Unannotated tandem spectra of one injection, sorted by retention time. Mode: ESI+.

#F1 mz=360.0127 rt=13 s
97.0299|0.15
105.0335|0.10
115.0417|0.09
124.9933|0.07
144.0278|0.08
145.0516|0.08
146.0244|0.12
152.0229|0.17
158.9964|0.08
161.0099|0.08
161.0229|0.10
163.0624|0.07
170.9960|0.16
179.0183|0.12
182.0325|0.42
182.9974|0.10
191.0385|1.00
200.0422|0.36
201.0051|0.30
203.0245|0.08
207.0169|0.07
219.0197|0.17
237.0279|0.17
242.0518|0.15
256.0811|0.08
261.0254|0.55
263.0583|0.31
272.0675|0.32
279.0383|0.72
280.0432|0.11
281.0697|0.15
303.0357|0.08
321.0507|0.24
333.0506|0.07
334.2447|0.07
353.0959|0.12

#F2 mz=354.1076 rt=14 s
97.0271|0.15
109.0250|0.09
127.0356|0.15
135.0305|0.09
139.0405|0.09
143.0187|0.20
145.0501|0.10
155.0186|0.14
161.0309|0.27
165.0430|0.10
167.0171|0.17
173.0291|0.32
174.0444|0.31
183.0483|0.21
185.0297|0.22
186.0329|0.16
187.0426|0.17
189.0475|0.13
197.0294|0.24
203.0399|0.48
205.0349|0.14
215.0410|0.14
221.0576|0.15
227.0380|0.23
245.0488|1.00
246.0529|0.37
247.0476|0.22
257.0504|0.15
263.0597|0.57
264.0677|0.14
265.0674|0.11
275.0582|0.11
287.0591|0.15
305.0712|0.30
306.0763|0.21
347.0825|0.16

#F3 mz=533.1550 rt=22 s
152.0207|0.04
182.0330|0.13
191.0387|0.34
200.0440|0.16
219.0187|0.03
242.0532|0.04
261.0275|0.07
263.0603|0.24
272.0643|0.35
279.0401|0.08
281.0698|0.27
282.0739|0.04
321.0490|0.16
332.0856|0.04
344.0861|0.11
353.0918|0.36
362.0964|1.00
363.0633|0.03
363.0994|0.07
381.0691|0.08

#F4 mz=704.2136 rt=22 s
145.0486|0.05
163.0602|0.15
272.0640|0.03
325.1111|0.06
353.0911|0.07
362.0966|0.39
363.0978|0.03
365.1051|1.00
366.1085|0.06

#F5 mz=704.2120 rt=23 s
145.0490|0.05
163.0603|0.16
272.0655|0.04
325.1120|0.05
353.0920|0.05
362.0963|0.40
363.1006|0.03
365.1051|1.00
366.1086|0.06

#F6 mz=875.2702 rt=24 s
353.0912|0.04
362.0966|1.00
363.0983|0.08
533.1529|0.12
533.6566|0.04

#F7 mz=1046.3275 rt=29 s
163.0567|0.03
325.1179|0.04
343.1247|0.03
362.0971|1.00
363.1020|0.08
365.1041|0.13
533.1548|0.44
533.6519|0.17
534.1599|0.08

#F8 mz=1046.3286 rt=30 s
163.0586|0.07
325.1105|0.07
343.1235|0.04
362.0967|1.00
363.0960|0.10
364.0912|0.04
365.1013|0.11
533.1543|0.48
533.6533|0.18
534.1558|0.08

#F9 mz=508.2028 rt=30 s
120.0814|1.00
131.0449|0.03
147.0729|0.05
149.0583|0.06
163.0590|0.04
166.0854|0.61
167.0672|0.03
182.0289|0.03
191.0402|0.08
200.0438|0.03
201.0518|0.04
249.0114|0.03
254.9321|0.03
261.0248|0.05
264.0646|0.03
279.0495|0.03
285.9774|0.03
365.1071|0.26
417.2562|0.03

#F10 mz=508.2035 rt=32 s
93.0703|0.05
97.0277|0.05
120.0808|1.00
121.0827|0.05
129.1051|0.06
146.0522|0.04
150.0614|0.04
158.0178|0.05
163.0647|0.04
166.0875|0.62
167.0879|0.08
185.0486|0.05
186.0812|0.06
219.0126|0.06
241.1085|0.04
267.0078|0.04
273.1081|0.04
279.0412|0.08
297.0709|0.04
306.0945|0.04
321.0587|0.04
331.0927|0.04
362.1104|0.06
365.1050|0.40

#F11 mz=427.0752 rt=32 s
98.9824|0.05
110.9771|0.04
122.1040|0.05
133.1017|0.04
138.0534|0.04
158.9947|0.08
160.9732|0.04
170.9954|0.20
179.0228|0.10
185.0098|0.11
189.0062|0.19
191.0377|0.06
194.9962|0.06
195.0206|0.06
199.9810|0.04
200.0382|0.05
200.0658|0.05
201.0074|0.10
207.0190|0.06
213.0030|0.10
214.0129|0.04
217.0195|0.04
219.0174|0.07
220.0145|0.04
231.0194|0.04
237.0309|0.06
249.0331|0.04
261.0265|0.55
262.0264|0.10
279.0385|1.00
280.0404|0.10
282.9082|0.05
288.0356|0.05
297.0473|0.06
321.0503|0.07
330.7817|0.04

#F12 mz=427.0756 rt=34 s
116.9854|0.04
124.9905|0.06
134.9964|0.07
136.9913|0.04
140.9871|0.08
142.9931|0.06
144.0675|0.04
146.9801|0.04
158.9985|0.10
161.0120|0.09
170.9947|0.18
177.0087|0.06
182.9975|0.06
185.0124|0.08
189.0032|0.12
189.1740|0.06
194.9975|0.06
200.0402|0.06
201.0062|0.22
202.0362|0.05
207.0201|0.06
213.0152|0.04
219.0175|0.17
236.9959|0.05
237.0283|0.18
240.0480|0.04
261.0275|0.66
262.0325|0.05
277.0526|0.04
279.0380|1.00
280.0402|0.20
297.0508|0.13
308.0753|0.04
321.0583|0.06
327.8541|0.04
362.0990|0.09

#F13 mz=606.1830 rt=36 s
111.0431|0.05
182.0406|0.06
191.0375|0.17
200.0411|0.15
201.0055|0.05
209.0466|0.06
212.1245|0.04
227.0482|0.05
245.0514|0.06
247.0459|0.05
254.0508|0.04
261.0238|0.08
263.0602|0.18
264.0654|0.23
268.0158|0.05
272.0649|0.15
279.0416|0.08
281.0704|0.21
321.0486|0.11
329.0355|0.07
332.0925|0.05
333.0703|0.05
344.0885|0.07
345.0944|0.11
353.0943|0.27
354.0917|0.04
355.0997|0.08
362.0956|1.00
363.0990|0.07
365.1008|0.15
380.0328|0.05
381.1005|0.04
435.1211|0.32
437.1324|0.07
483.1053|0.05
527.1354|0.05

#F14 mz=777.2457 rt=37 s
168.0687|0.04
174.9653|0.07
191.0384|0.05
200.0433|0.04
234.9899|0.03
264.0671|0.16
272.0615|0.18
276.9984|0.10
279.0437|0.04
280.9949|0.05
281.0663|0.06
295.0101|0.11
321.0437|0.05
327.0759|0.04
332.0919|0.04
335.0825|0.04
337.0148|0.06
344.0888|0.03
353.0916|0.16
362.0971|0.75
363.0952|0.12
397.0478|0.16
398.0385|0.04
415.0529|0.05
426.1204|0.08
433.0178|0.22
434.0269|0.08
435.0154|0.09
435.1258|1.00
436.0162|0.04
436.1284|0.10
467.1152|0.04
483.0905|0.04
533.1520|0.04
724.1897|0.03
739.1613|0.04

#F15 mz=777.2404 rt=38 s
96.9210|0.04
97.0291|0.04
235.0582|0.04
255.0638|0.07
270.0499|0.04
274.0673|0.04
275.0251|0.06
277.0005|0.17
278.0005|0.10
279.0027|0.04
281.0638|0.05
294.0242|0.04
312.0360|0.04
337.0222|0.05
344.0741|0.05
353.0948|0.16
362.0958|1.00
363.0957|0.19
364.1226|0.05
365.1106|0.12
366.1301|0.04
379.0302|0.13
397.0443|0.14
398.0449|0.04
415.0079|0.05
433.0198|0.35
434.0167|0.09
435.0175|0.10
435.1241|0.57
436.1210|0.14
458.1526|0.04
466.1277|0.04
470.0819|0.04
479.0301|0.04
498.5795|0.05
606.7119|0.04

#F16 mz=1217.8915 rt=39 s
325.1113|0.13
343.1192|0.04
362.0963|0.90
363.1025|0.12
365.1090|0.27
365.1705|0.03
366.1177|0.07
375.0367|0.03
381.0733|0.03
387.0853|0.04
415.0721|0.04
419.0718|0.03
437.5345|0.04
462.0892|0.04
511.1649|0.03
512.1875|0.05
533.1542|1.00
533.6545|0.43
534.1488|0.12
534.6491|0.03
535.6358|0.03
537.6865|0.04
603.1464|0.03
667.5914|0.03
702.2281|0.08
702.7091|0.04
704.0906|0.03
704.2037|0.10
704.7180|0.07
705.7258|0.04
708.0541|0.03
849.1797|0.03
876.2880|0.12

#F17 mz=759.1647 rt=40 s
170.9954|0.07
174.0904|0.06
261.0264|0.36
270.0405|0.07
273.0291|0.06
279.0384|0.50
285.0218|0.05
297.0482|0.10
313.0634|0.05
321.0513|0.59
322.0499|0.10
359.0083|0.05
365.1002|0.12
367.1458|0.04
375.0435|0.06
377.4615|0.06
393.0786|0.14
406.4806|0.04
413.9930|0.05
414.0937|0.05
417.0479|0.31
419.0498|0.06
421.0720|0.06
435.0588|0.38
437.0568|0.21
438.0679|0.04
441.0911|0.05
458.0720|0.06
480.1210|0.05
483.1060|1.00
484.1069|0.21
543.1296|0.06
603.1441|0.41
604.1494|0.07
613.9929|0.04
618.9547|0.05

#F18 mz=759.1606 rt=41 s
168.0644|0.08
261.0276|0.18
262.0287|0.05
279.0392|0.56
280.0454|0.07
297.0493|0.10
310.0160|0.06
321.0490|0.83
333.0508|0.07
347.0127|0.05
365.1031|0.13
366.1556|0.07
375.9843|0.06
391.0641|0.05
393.0318|0.05
393.0695|0.07
417.0443|0.50
419.0367|0.16
420.0366|0.05
424.9928|0.07
435.0571|0.39
435.1340|0.07
436.0562|0.11
437.0543|0.23
444.1086|0.06
446.0742|0.05
456.4307|0.07
477.0730|0.07
483.1018|1.00
484.1141|0.17
500.4952|0.07
504.0977|0.06
513.1142|0.06
545.1111|0.06
603.1423|0.40
604.1397|0.14

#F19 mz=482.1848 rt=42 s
130.9861|0.05
140.0672|1.00
142.9941|0.08
152.9884|0.06
175.0202|0.06
189.0142|0.11
191.0169|0.05
191.0352|0.07
196.9963|0.06
200.0418|0.13
201.0033|0.07
215.0342|0.09
223.0403|0.07
225.0335|0.11
239.1480|0.05
240.0102|0.07
243.0273|0.13
247.0306|0.06
266.9956|0.12
270.0076|0.05
274.9908|0.06
279.0388|0.07
284.0614|0.09
289.9767|0.07
291.0537|0.08
302.9958|0.07
310.0125|0.06
317.9628|0.07
321.0493|0.09
349.9511|0.06
362.0837|0.07
403.0502|0.07

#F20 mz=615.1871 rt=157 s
147.0010|0.04
226.9844|0.03
250.9595|0.03
280.9737|0.03
301.0707|0.13
337.1050|1.00
338.1078|0.14
355.4053|0.04
404.8641|0.03
410.3969|0.04
476.9842|0.03
479.0456|0.03
501.4179|0.04
515.7285|0.05

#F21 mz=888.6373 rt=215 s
103.0558|0.09
127.0511|0.08
182.1382|0.08
183.1491|0.45
184.1539|0.07
189.1242|0.09
191.1170|0.31
211.1420|0.45
212.1455|0.15
217.0879|0.07
268.1606|0.09
269.1740|0.08
286.1765|1.00
287.1771|0.21
292.9155|0.07
338.1455|0.07
369.1767|0.06
386.2518|0.07
469.2188|0.08
544.2440|0.09
558.2401|0.08
567.2549|0.09
575.0786|0.08
633.8300|0.07
644.0049|0.10
653.7924|0.09
676.3371|0.09
738.9819|0.07
740.3961|0.07
775.0275|0.09
782.1719|0.07
815.4344|0.07
841.6418|0.07

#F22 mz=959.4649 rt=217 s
183.1473|0.25
184.1540|0.04
211.1468|0.25
212.1484|0.05
286.1734|1.00
287.1757|0.08
337.1088|0.03
385.2410|0.07
401.2405|0.05
517.4449|0.03
680.3119|0.04
713.3345|0.03
725.8231|0.03
729.3753|0.03
801.3915|0.04
830.3808|0.04
831.5786|0.03
858.9100|0.05
859.4030|0.05

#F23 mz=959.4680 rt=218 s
141.0979|0.04
171.1112|0.06
183.1518|0.14
189.1223|0.07
211.1440|0.30
230.1649|0.05
260.0871|0.04
286.1751|1.00
287.1797|0.14
305.1073|0.04
334.1199|0.04
337.1135|0.05
365.1330|0.04
401.2462|0.05
565.0629|0.04
566.2040|0.04
622.0348|0.06
788.1017|0.05
788.8649|0.05
827.0460|0.05
828.3964|0.04
828.7690|0.04
845.7003|0.05
858.6566|0.04
862.8961|0.06
883.1807|0.04
888.4410|0.04
894.3278|0.04

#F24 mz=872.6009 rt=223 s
84.0797|0.13
101.0769|0.07
157.1348|0.30
164.0746|0.08
183.1452|0.36
183.1709|0.06
185.1268|0.10
189.1281|0.10
211.1462|0.20
212.1399|0.07
227.0940|0.06
227.1276|0.06
234.1682|0.07
242.0812|0.06
242.1472|0.06
244.1513|0.06
254.1601|0.08
285.1620|0.06
286.1762|1.00
287.1879|0.07
357.6946|0.06
385.2569|0.06
428.2151|0.07
429.2178|0.07
441.2268|0.09
496.2445|0.06
540.7464|0.08
548.8917|0.07
580.6703|0.06
586.3044|0.07
598.8212|0.06
622.0306|0.07
714.4275|0.07
724.4202|0.06
765.9105|0.07
784.8851|0.07

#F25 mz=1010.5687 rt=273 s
143.1167|0.38
169.1335|0.96
183.1499|0.27
197.1269|0.56
205.1190|1.00
211.1425|0.30
230.1142|0.30
268.1685|0.43
280.1656|0.55
282.1818|0.32
298.1876|0.24
313.1928|0.21
325.1867|0.46
365.2044|0.46
396.2256|0.74
397.2325|0.17
408.2251|0.21
426.2285|0.38
443.2322|0.17
448.2258|0.41
470.7730|0.17
481.3103|0.25
509.3073|0.60
566.3348|0.17
572.3282|0.41
572.8336|0.35
615.3594|0.19
622.3914|0.34
658.3622|0.17
729.4067|0.37
730.4093|0.20
735.4752|0.21
785.4548|0.17
806.5016|0.18
862.4728|0.44
939.5376|0.24

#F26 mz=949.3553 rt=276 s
110.0715|0.15
183.1479|1.00
185.1631|0.67
198.1228|0.16
205.1164|0.37
211.1437|0.64
213.1569|0.77
226.1185|0.43
228.1343|0.22
230.1130|0.14
243.1074|0.18
252.1102|0.26
280.1640|0.24
310.2131|0.61
325.1844|0.24
354.1767|0.64
396.2271|0.18
415.2521|0.23
423.2957|0.30
436.2520|0.18
448.2319|0.19
453.2454|0.52
454.2490|0.16
552.3129|0.62
553.3101|0.19
564.3196|0.17
663.3817|0.18
729.3989|0.15
763.4420|0.15
776.4609|0.16
787.4490|0.19
862.4791|0.32
863.4877|0.18
885.9971|0.16
893.5299|0.15
933.5150|0.16

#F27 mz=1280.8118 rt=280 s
169.0988|0.40
169.1333|0.29
183.1508|0.38
211.1426|0.45
226.1183|0.83
233.1290|0.28
245.1311|0.33
261.1279|0.31
268.1678|0.62
282.1796|0.37
318.1429|0.39
339.2439|0.30
340.1637|0.56
344.1925|0.24
367.2367|0.65
410.2402|0.50
411.2486|0.41
437.2166|0.41
453.2417|0.45
465.2157|0.58
473.2324|0.30
480.3189|0.26
566.3303|0.48
578.2960|0.32
683.3714|0.24
776.4658|0.30
1037.5548|0.32
1038.0383|0.32
1038.5530|0.34
1135.6113|0.83
1136.1168|1.00
1136.6110|0.57
1137.0916|0.26
1144.6179|0.33
1192.6509|0.24
1242.6976|0.32

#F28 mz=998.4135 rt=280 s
120.0782|0.18
169.0978|0.12
169.1378|0.13
183.1447|0.18
185.0925|0.15
197.1292|0.21
198.1204|0.18
209.0912|0.13
211.1446|0.39
217.1320|0.20
226.1178|1.00
226.1524|0.14
227.1123|0.14
233.1283|0.28
245.1276|0.21
268.1647|0.44
313.2056|0.14
318.1427|0.29
340.1585|0.29
367.2303|0.15
408.1854|0.12
410.2392|0.13
453.2421|0.17
473.2417|0.19
480.3145|0.24
566.3273|0.21
578.2937|0.15
677.3920|0.14
678.4017|0.15
692.6931|0.21
757.7498|0.19
816.6336|0.16
816.9036|0.14
924.9754|0.14
925.4885|0.23
925.9942|0.12

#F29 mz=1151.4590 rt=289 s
136.0769|0.23
169.0952|0.17
169.1326|0.21
183.1498|0.63
211.1456|0.41
217.1319|0.20
226.1178|1.00
233.1288|0.31
244.1647|0.22
245.1306|0.26
261.1240|0.21
268.1657|0.43
282.1826|0.18
324.2303|0.35
340.1603|0.33
340.1886|0.25
341.1609|0.19
344.1957|0.17
367.2336|0.34
410.2401|0.56
437.2142|0.30
453.2473|0.51
465.2136|0.18
473.2411|0.35
480.3242|0.22
566.3284|0.36
567.3300|0.21
578.3006|0.35
578.3322|0.29
584.3077|0.88
584.8094|0.40
682.8617|0.25
776.4631|0.29
889.5488|0.28
942.4952|0.24
1143.6122|0.25

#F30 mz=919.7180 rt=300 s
115.0847|0.19
129.1006|0.28
183.1478|0.57
197.1277|0.24
198.1291|0.17
199.1064|0.16
200.1406|0.38
211.1472|0.62
226.1196|1.00
226.1491|0.22
227.1213|0.24
323.1717|0.24
325.1855|0.24
326.1784|0.17
327.1703|0.37
354.1793|0.38
355.1748|0.18
356.1998|0.22
358.1854|0.17
365.2108|0.16
396.2220|0.16
426.2334|0.22
436.2526|0.19
448.2360|0.28
453.2406|0.28
470.2424|0.15
507.2349|0.16
511.2853|0.37
533.3041|0.16
598.3005|0.19
624.3680|0.47
625.3721|0.24
720.4177|0.16
812.4422|0.19
903.9092|0.20
905.4772|0.18

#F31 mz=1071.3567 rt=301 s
129.1004|0.10
169.1343|0.18
183.1477|0.40
198.1227|0.11
211.1442|0.51
226.1182|1.00
227.1204|0.12
233.1274|0.11
240.0969|0.15
280.1671|0.12
282.1814|0.10
309.1557|0.24
323.1796|0.13
325.1857|0.11
327.1659|0.21
354.1748|0.18
358.1752|0.17
381.2084|0.10
408.2589|0.10
436.2599|0.29
440.2483|0.14
448.2240|0.12
453.2422|0.11
507.2224|0.20
508.2380|0.12
511.2910|0.21
533.3083|0.10
584.8521|0.11
624.3709|0.21
625.3972|0.10
640.3795|0.20
721.4267|0.13
753.4442|0.15
770.4592|0.11
905.4859|0.16
1059.6145|0.14

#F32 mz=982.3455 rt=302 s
84.0453|0.17
110.0722|0.13
115.0855|0.28
129.1011|0.17
183.1482|0.65
200.1362|0.17
211.1472|0.37
226.1177|1.00
239.1141|0.13
242.1500|0.15
243.1478|0.14
245.1275|0.16
298.1781|0.14
323.1687|0.23
327.1853|0.16
339.2227|0.19
354.1776|0.34
397.2262|0.13
409.2587|0.12
436.2610|0.26
440.2486|0.17
452.2904|0.12
470.2427|0.12
487.2713|0.13
507.2198|0.19
511.2900|0.25
533.3059|0.15
537.3065|0.15
550.3406|0.12
552.3088|0.12
598.3075|0.23
624.3719|0.28
669.3573|0.14
697.3766|0.12
777.4321|0.13
873.5551|0.13

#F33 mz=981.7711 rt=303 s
101.0707|0.15
111.0929|0.15
129.1010|0.27
169.1329|0.39
181.0976|0.22
183.1474|0.65
198.1221|0.35
211.1434|0.48
226.1171|1.00
226.1548|0.20
233.1293|0.14
242.1544|0.21
245.1288|0.23
257.1281|0.18
282.1788|0.12
298.1674|0.13
309.1583|0.20
323.1696|0.24
327.1678|0.39
340.1810|0.13
354.1772|0.19
436.2554|0.15
453.2475|0.14
470.2400|0.18
511.2795|0.13
598.3031|0.37
599.3079|0.13
624.3698|0.21
666.3586|0.14
698.3699|0.13
729.4105|0.14
784.4506|0.12
808.4339|0.16
903.8969|0.14
904.0985|0.14
922.4916|0.14

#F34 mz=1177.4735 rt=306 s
181.0960|0.10
183.1493|0.14
211.1444|0.16
226.1187|1.00
226.1515|0.09
227.1220|0.17
243.1386|0.09
257.1264|0.08
309.1627|0.09
323.1724|0.20
327.1629|0.12
339.2050|0.08
341.1810|0.37
342.1783|0.17
388.1620|0.10
410.2418|0.10
436.2520|0.28
437.2504|0.08
440.2615|0.09
453.2354|0.08
533.3141|0.20
535.3328|0.08
537.3124|0.07
598.3046|0.13
624.3724|0.13
625.3899|0.08
631.3819|0.09
640.3909|0.15
640.8837|0.08
697.3650|0.10
834.5000|0.08
887.4719|0.08
888.4634|0.08
905.4781|0.10
1059.6232|0.19
1060.6283|0.09

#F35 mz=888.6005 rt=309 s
115.0834|0.21
129.1020|0.16
136.0734|0.34
169.0922|0.16
169.1308|0.15
183.1478|0.39
197.1275|0.13
198.1211|0.14
207.1147|0.12
210.1603|0.12
211.1414|0.31
212.1484|0.11
214.1542|0.13
226.1176|1.00
226.1508|0.22
227.1191|0.19
245.1223|0.20
309.1493|0.16
322.1748|0.12
324.2229|0.12
340.1589|0.12
353.2244|0.12
388.1716|0.12
410.2400|0.17
425.2559|0.12
436.2601|0.15
484.2715|0.13
501.2872|0.12
511.2911|0.13
570.3042|0.12
578.2956|0.21
598.2967|0.15
622.3906|0.13
631.8766|0.16
669.3728|0.11
674.3604|0.12

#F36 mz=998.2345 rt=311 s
110.0704|0.14
183.1478|0.34
197.1302|0.16
198.1225|0.24
205.1179|0.11
211.1435|0.46
212.1390|0.12
217.1309|0.13
226.1180|1.00
227.1252|0.13
245.1286|0.19
268.1304|0.23
282.1813|0.15
286.1400|0.34
309.1534|0.21
323.1684|0.38
327.1642|0.12
354.1756|0.18
371.2259|0.14
381.2079|0.25
399.2194|0.23
436.2604|0.20
440.2456|0.12
507.2232|0.27
511.2865|0.16
535.3052|0.12
565.3082|0.16
572.3290|0.12
598.2974|0.14
604.3357|0.11
624.3699|0.19
625.3673|0.14
626.3694|0.11
648.4448|0.11
862.4808|0.14
946.5225|0.12

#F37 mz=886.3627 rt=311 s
110.0715|0.22
120.0827|0.14
169.1309|0.11
183.1496|0.46
197.1285|0.19
198.1242|0.21
199.1033|0.11
211.1441|0.30
217.1297|0.22
226.1178|1.00
227.0961|0.10
233.1271|0.17
243.1360|0.11
245.1311|0.13
247.1415|0.09
314.1855|0.10
323.1737|0.25
324.1813|0.09
327.1650|0.09
339.2018|0.13
340.1796|0.17
341.1771|0.13
354.1719|0.24
355.1782|0.10
367.2321|0.17
444.2408|0.09
453.2474|0.10
473.2437|0.12
486.2251|0.09
487.2867|0.09
549.8589|0.11
572.2868|0.10
648.3333|0.10
667.5495|0.10
677.3759|0.09
698.3725|0.12

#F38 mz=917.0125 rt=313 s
169.1328|0.24
183.1482|0.73
197.1291|0.16
198.1221|0.26
211.1431|0.55
212.1441|0.12
217.1364|0.15
226.1190|1.00
226.1543|0.17
230.1106|0.12
233.1309|0.14
252.1066|0.20
257.1213|0.20
323.1698|0.25
325.1845|0.13
327.1684|0.15
354.1738|0.22
397.2241|0.19
399.2281|0.13
408.2437|0.12
436.2523|0.24
453.2428|0.21
470.2440|0.13
483.2939|0.12
507.2235|0.18
511.2851|0.33
533.3073|0.16
565.3139|0.14
572.8422|0.11
604.3248|0.13
624.3726|0.32
625.3721|0.12
640.3683|0.32
640.8801|0.23
697.3665|0.23
862.4706|0.14

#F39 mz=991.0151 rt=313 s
115.0865|0.14
120.0798|0.13
181.0969|0.16
183.1481|0.51
197.1297|0.15
198.1207|0.17
205.1183|0.14
211.1446|0.48
217.1310|0.16
226.1176|1.00
226.1557|0.23
227.1192|0.17
243.1412|0.14
245.1264|0.18
309.1574|0.14
323.1722|0.29
324.2226|0.15
327.1680|0.22
339.2103|0.16
354.1748|0.42
356.1914|0.15
436.2513|0.28
453.2464|0.27
507.2219|0.20
511.2896|0.20
533.3077|0.15
552.3087|0.15
598.3018|0.23
624.3708|0.33
625.3704|0.19
640.3748|0.26
640.8864|0.23
697.3669|0.15
753.4373|0.15
862.4722|0.22
905.4807|0.13

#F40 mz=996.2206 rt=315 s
169.1324|0.30
183.1482|0.50
187.1441|0.13
201.1251|0.12
211.1432|0.33
226.1180|1.00
226.1572|0.20
242.1463|0.12
245.1285|0.12
257.1238|0.14
268.1273|0.40
280.1650|0.20
286.1400|0.36
323.1694|0.30
342.1817|0.13
354.1796|0.26
356.1979|0.13
371.2268|0.14
381.2130|0.23
399.2286|0.16
408.2596|0.16
436.2509|0.32
507.2258|0.13
511.2921|0.18
552.3253|0.12
565.3121|0.12
598.3108|0.18
604.3401|0.13
624.3699|0.24
625.3735|0.13
697.3781|0.17
729.4048|0.16
862.4683|0.12
873.5527|0.13
933.5117|0.12
947.5286|0.14

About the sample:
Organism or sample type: Homo sapiens
Instrument: maXis
This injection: material: breast milk; method: positive ESI, C18 RP-UPLC, maXis Impact, 5 uL injection; clinical group: healthy; extract: methanol-water (4:1)
MassIVE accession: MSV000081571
